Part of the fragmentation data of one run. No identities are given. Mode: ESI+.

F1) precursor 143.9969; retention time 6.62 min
56.8974|1 56.9652|8 60.9581|7 62.9295|16 66.0136|1 70.0129|11 79.0181|58 84.9597|21 88.0231|42 97.0076|2 97.0284|3 102.9703|3 103.9556|10 120.9648|6 121.9662|100 122.0190|16 130.9061|2

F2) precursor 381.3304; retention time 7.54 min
80.9483|7 95.0768|6 129.0481|25 142.1786|7 145.0432|13 282.6964|8 366.2954|7 381.3301|100

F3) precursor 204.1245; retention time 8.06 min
72.9374|10 90.9476|4 112.9666|2 113.9637|100 131.9743|49 154.9903|8

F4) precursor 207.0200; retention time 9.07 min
83.0608|1 113.9641|2 115.9641|100 116.0533|1 116.9724|6 124.0871|5 131.9748|1 132.9747|1 133.9746|40 148.0866|2 156.9906|4 165.1140|4 165.9913|5 166.0980|2 184.0016|13

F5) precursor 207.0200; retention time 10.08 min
84.9459|1 115.9641|100 116.9724|6 133.9746|37 138.9799|1 142.9747|1 156.9904|4 165.9908|6 184.0016|10

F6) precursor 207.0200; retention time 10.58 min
115.9641|100 116.9724|6 133.9747|38 156.9905|3 165.9913|7 184.0016|11

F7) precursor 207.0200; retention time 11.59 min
115.9641|100 116.9725|6 133.9747|41 138.9796|1 156.9910|4 165.9913|8 184.0015|15

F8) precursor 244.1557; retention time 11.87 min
70.9678|6 73.8853|6 93.0931|6 108.8924|8 115.9644|14 116.9723|13 119.1352|6 133.9747|10 135.0701|7 229.7402|7 233.9003|30 238.8781|9 244.1565|100

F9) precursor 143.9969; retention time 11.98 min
56.9653|9 60.9581|8 61.9282|4 62.9295|17 70.0129|6 71.9523|2 79.0181|45 84.9598|78 88.0232|34 97.0074|3 102.9703|18 103.9556|9 116.0019|2 116.9721|3 118.9675|3 119.9679|3 120.0235|7 120.9650|18 120.9808|7 121.9662|100 122.0193|31 134.0126|2

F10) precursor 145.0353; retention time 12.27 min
62.9295|9 78.9971|1 84.9598|22 97.0077|11 102.9702|5 103.9553|4 104.0086|2 120.9807|3 121.9662|39 122.0192|100

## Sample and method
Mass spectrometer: Q Exactive
This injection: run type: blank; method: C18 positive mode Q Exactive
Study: ONR Primary - Human-Plasma
